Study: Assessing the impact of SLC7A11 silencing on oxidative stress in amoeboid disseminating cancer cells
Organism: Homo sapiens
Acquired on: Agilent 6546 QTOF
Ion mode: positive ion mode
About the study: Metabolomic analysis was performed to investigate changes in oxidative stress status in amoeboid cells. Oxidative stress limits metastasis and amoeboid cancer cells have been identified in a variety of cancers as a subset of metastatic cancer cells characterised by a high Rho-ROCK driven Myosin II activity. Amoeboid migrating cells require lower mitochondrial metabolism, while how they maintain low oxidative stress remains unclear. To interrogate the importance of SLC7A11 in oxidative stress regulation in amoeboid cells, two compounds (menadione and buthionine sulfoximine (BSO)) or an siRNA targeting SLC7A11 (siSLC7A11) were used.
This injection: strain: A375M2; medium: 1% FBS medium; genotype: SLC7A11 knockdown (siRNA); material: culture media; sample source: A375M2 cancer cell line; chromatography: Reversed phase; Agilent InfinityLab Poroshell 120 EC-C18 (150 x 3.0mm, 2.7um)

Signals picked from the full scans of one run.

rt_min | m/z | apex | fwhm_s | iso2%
10.01 | 220.041 | 8.0e3 | 5 | -
10.01 | 194.064 | 6.5e3 | 10 | -
10.01 | 525.171 | 6.3e3 | 5 | -
10.01 | 544.233 | 6.2e3 | 12 | -
10.01 | 519.156 | 6.1e3 | 5 | -
10.01 | 128.069 | 5.8e3 | 17 | -
10.02 | 227.100 | 4.1e4 | 7 | -
10.02 | 313.051 | 3.4e4 | 6 | -
10.02 | 490.171 | 3.2e4 | 5 | -
10.02 | 491.170 | 2.2e4 | 5 | -
10.02 | 465.094 | 2.1e4 | 7 | -
10.02 | 529.070 | 2.1e4 | 10 | 22
10.02 | 443.112 | 2.0e4 | 7 | -
10.02 | 705.031 | 1.9e4 | 10 | -
10.02 | 510.994 | 1.9e4 | 7 | -
10.02 | 535.086 | 1.7e4 | 11 | -
10.02 | 199.070 | 1.6e4 | 9 | -
10.02 | 110.059 | 1.6e4 | 7 | -
10.02 | 207.042 | 1.3e4 | 6 | -
10.02 | 526.959 | 1.2e4 | 7 | -
10.02 | 445.117 | 1.2e4 | 10 | -
10.02 | 284.145 | 1.0e4 | 5 | -
10.02 | 471.111 | 9.5e3 | 7 | -
10.02 | 763.109 | 9.2e3 | 5 | -
10.02 | 176.072 | 8.8e3 | 6 | -
10.02 | 761.172 | 8.1e3 | 4 | -
10.02 | 803.165 | 7.5e3 | 5 | -
10.02 | 727.010 | 7.3e3 | 13 | -
10.02 | 153.101 | 7.1e3 | 4 | -
10.02 | 711.045 | 6.9e3 | 10 | -
10.02 | 209.127 | 6.8e3 | 6 | -
10.02 | 110.070 | 6.7e3 | 6 | -
10.02 | 530.071 | 6.3e3 | 9 | -
10.02 | 427.134 | 6.1e3 | 6 | -
10.02 | 215.021 | 5.9e3 | 9 | -
10.02 | 913.216 | 5.7e3 | 4 | -
10.04 | 105.032 | 3.7e4 | 8 | -
10.04 | 139.085 | 2.8e4 | 6 | -
10.04 | 593.163 | 2.5e4 | 6 | -
10.04 | 587.147 | 2.5e4 | 5 | -
10.04 | 247.109 | 2.4e4 | 7 | -
10.04 | 609.128 | 2.2e4 | 6 | 28
10.04 | 615.146 | 2.0e4 | 6 | 72
10.04 | 202.051 | 2.0e4 | 7 | -
10.04 | 889.240 | 1.7e4 | 5 | 33
10.04 | 199.106 | 1.7e4 | 6 | -
10.04 | 105.043 | 1.4e4 | 7 | -
10.04 | 153.065 | 1.2e4 | 7 | -
10.04 | 664.975 | 1.2e4 | 6 | -
10.04 | 911.224 | 1.1e4 | 5 | -
10.04 | 335.041 | 1.1e4 | 7 | -
10.04 | 473.036 | 8.5e3 | 6 | 49
10.04 | 267.118 | 8.2e3 | 8 | -
10.04 | 905.206 | 7.9e3 | 5 | -
10.04 | 359.055 | 7.8e3 | 5 | -
10.04 | 571.172 | 7.2e3 | 4 | -
10.04 | 518.290 | 7.2e3 | 5 | -
10.04 | 108.044 | 7.1e3 | 6 | -
10.04 | 686.954 | 7.0e3 | 6 | -
10.04 | 785.088 | 6.5e3 | 5 | -
10.04 | 495.024 | 6.4e3 | 7 | -
10.04 | 732.491 | 6.3e3 | 4 | -
10.04 | 517.011 | 6.1e3 | 5 | -
10.06 | 295.124 | 1.3e4 | 5 | -
10.06 | 218.010 | 1.0e4 | 12 | -
10.06 | 520.105 | 9.4e3 | 7 | -
10.06 | 539.263 | 8.2e3 | 6 | -
10.07 | 569.191 | 2.5e4 | 5 | -
10.07 | 591.172 | 1.9e4 | 4 | -
10.07 | 447.137 | 1.3e4 | 5 | -
10.07 | 1146.962 | 9.3e3 | 4 | -
10.07 | 453.154 | 7.6e3 | 12 | -
10.07 | 585.283 | 6.3e3 | 5 | -
10.09 | 597.189 | 3.0e4 | 4 | -
10.09 | 425.156 | 2.0e4 | 13 | -
10.09 | 869.294 | 1.8e4 | 4 | -
10.09 | 875.311 | 1.7e4 | 3 | -
10.09 | 409.178 | 1.1e4 | 14 | -
10.09 | 825.331 | 1.1e4 | 4 | -
10.09 | 183.156 | 7.8e3 | 9 | -
10.11 | 493.038 | 3.5e4 | 8 | -
10.11 | 879.350 | 2.8e4 | 7 | -
10.11 | 868.360 | 2.0e4 | 7 | -
10.11 | 499.053 | 1.5e4 | 6 | -
10.11 | 887.332 | 1.5e4 | 7 | -
10.11 | 890.339 | 1.4e4 | 6 | -
10.11 | 793.141 | 1.3e4 | 6 | -
10.11 | 359.032 | 1.3e4 | 24 | -
10.11 | 281.078 | 1.2e4 | 8 | -
10.11 | 474.151 | 1.2e4 | 7 | -
10.11 | 690.981 | 9.0e3 | 7 | -
10.11 | 712.963 | 7.5e3 | 6 | -
10.11 | 1003.381 | 7.2e3 | 10 | -
10.11 | 396.894 | 7.1e3 | 12 | -
10.11 | 589.187 | 6.9e3 | 5 | -
10.11 | 996.430 | 6.0e3 | 4 | -
10.11 | 211.638 | 5.9e3 | 6 | -
10.11 | 418.876 | 5.6e3 | 37 | -
10.12 | 125.070 | 4.0e4 | 7 | -
10.12 | 126.061 | 3.9e4 | 11 | -
10.12 | 317.085 | 3.8e4 | 5 | -
10.12 | 749.176 | 3.7e4 | 6 | -
10.12 | 183.111 | 3.3e4 | 8 | -
10.12 | 224.027 | 3.2e4 | 5 | -
10.12 | 502.149 | 2.8e4 | 5 | -
10.12 | 176.065 | 2.8e4 | 6 | -
10.12 | 1129.459 | 2.5e4 | 5 | 24
10.12 | 813.378 | 2.4e4 | 5 | 30
10.12 | 138.090 | 2.2e4 | 7 | -
10.12 | 771.159 | 1.9e4 | 6 | -
10.12 | 1113.483 | 1.8e4 | 4 | 39
10.12 | 141.065 | 1.8e4 | 7 | -
10.12 | 515.020 | 1.6e4 | 9 | -
10.12 | 765.143 | 1.3e4 | 6 | -
10.12 | 758.286 | 1.3e4 | 5 | -
10.12 | 239.136 | 1.3e4 | 8 | -
10.12 | 780.270 | 1.2e4 | 5 | -
10.12 | 730.291 | 1.2e4 | 6 | -
10.12 | 521.036 | 1.2e4 | 6 | -
10.12 | 193.132 | 1.2e4 | 6 | -
10.12 | 211.421 | 1.1e4 | 6 | -
10.12 | 1049.279 | 1.1e4 | 5 | -
10.12 | 867.309 | 9.9e3 | 5 | -
10.12 | 774.253 | 9.8e3 | 5 | -
10.12 | 595.207 | 9.7e3 | 4 | -
10.12 | 211.457 | 9.4e3 | 7 | -
10.12 | 124.074 | 9.1e3 | 6 | -
10.12 | 752.272 | 9.0e3 | 6 | -
10.12 | 799.158 | 9.0e3 | 5 | -
10.12 | 1071.263 | 8.9e3 | 5 | -
10.12 | 144.092 | 8.8e3 | 7 | -
10.12 | 1135.474 | 8.6e3 | 4 | -
10.12 | 1021.281 | 8.5e3 | 4 | -
10.12 | 215.137 | 8.4e3 | 6 | -
10.12 | 440.858 | 8.2e3 | 6 | -
10.12 | 941.106 | 7.9e3 | 6 | -
10.12 | 845.321 | 7.9e3 | 5 | -
10.12 | 211.512 | 7.4e3 | 6 | -
10.12 | 711.220 | 7.3e3 | 4 | -
10.12 | 1043.260 | 7.1e3 | 7 | -
10.12 | 211.440 | 7.0e3 | 4 | -
10.12 | 1052.374 | 6.8e3 | 4 | -
10.12 | 567.206 | 6.8e3 | 5 | -
10.12 | 898.322 | 6.6e3 | 6 | -
10.12 | 1027.290 | 6.3e3 | 4 | -
10.12 | 649.200 | 6.1e3 | 4 | -
10.12 | 290.194 | 6.1e3 | 5 | -
10.12 | 787.125 | 6.1e3 | 7 | -
10.12 | 1107.466 | 6.0e3 | 4 | -
10.12 | 1123.442 | 5.8e3 | 4 | -
10.12 | 901.324 | 5.7e3 | 6 | -
10.12 | 777.171 | 5.7e3 | 4 | -
10.12 | 322.993 | 5.5e3 | 11 | -
10.12 | 947.119 | 5.5e3 | 5 | -
10.14 | 341.099 | 1.8e4 | 8 | -
10.14 | 477.063 | 1.1e4 | 7 | -
10.14 | 457.070 | 1.1e4 | 7 | -
10.14 | 425.052 | 7.3e3 | 7 | -
10.14 | 110.095 | 7.0e3 | 7 | -
10.14 | 211.493 | 6.6e3 | 5 | -
10.14 | 211.532 | 6.5e3 | 13 | -
10.14 | 211.567 | 6.2e3 | 14 | -
10.14 | 166.084 | 5.8e3 | 8 | -
10.16 | 190.178 | 1.7e4 | 5 | -
10.16 | 142.158 | 1.1e4 | 4 | -
10.16 | 815.830 | 8.8e3 | 5 | -
10.17 | 814.830 | 1.9e4 | 6 | -
10.17 | 803.842 | 1.3e4 | 5 | -
10.17 | 274.105 | 1.2e4 | 5 | -
10.17 | 822.814 | 7.7e3 | 6 | -
10.17 | 825.822 | 7.2e3 | 6 | -
10.19 | 114.036 | 2.9e4 | 6 | -
10.19 | 416.091 | 2.4e4 | 9 | -
10.19 | 533.213 | 1.8e4 | 8 | -
10.19 | 217.062 | 1.6e4 | 8 | -
10.19 | 203.080 | 1.3e4 | 6 | -
10.19 | 214.926 | 1.0e4 | 9 | -
10.19 | 803.834 | 9.6e3 | 7 | -
10.19 | 194.077 | 8.7e3 | 4 | -
10.19 | 298.050 | 7.7e3 | 7 | -
10.19 | 177.031 | 6.3e3 | 6 | -
10.19 | 811.013 | 5.8e3 | 9 | -
10.19 | 295.072 | 5.7e3 | 8 | -
10.21 | 175.032 | 4.1e4 | 5 | -
10.21 | 180.061 | 3.2e4 | 5 | -
10.21 | 241.029 | 3.1e4 | 7 | -
10.21 | 120.010 | 1.4e4 | 6 | -
10.21 | 382.925 | 1.3e4 | 6 | -
10.21 | 120.080 | 1.2e4 | 8 | -
10.21 | 366.959 | 1.1e4 | 5 | -
10.21 | 122.026 | 1.1e4 | 6 | -
10.21 | 126.935 | 8.0e3 | 5 | -
10.21 | 220.040 | 7.5e3 | 7 | -
10.21 | 583.288 | 7.1e3 | 6 | -
10.21 | 608.379 | 5.6e3 | 4 | -
10.22 | 789.033 | 1.4e4 | 9 | -
10.22 | 162.090 | 1.1e4 | 5 | -
10.22 | 613.073 | 1.0e4 | 9 | -
10.22 | 151.982 | 8.5e3 | 6 | -
10.22 | 116.069 | 5.6e3 | 14 | -
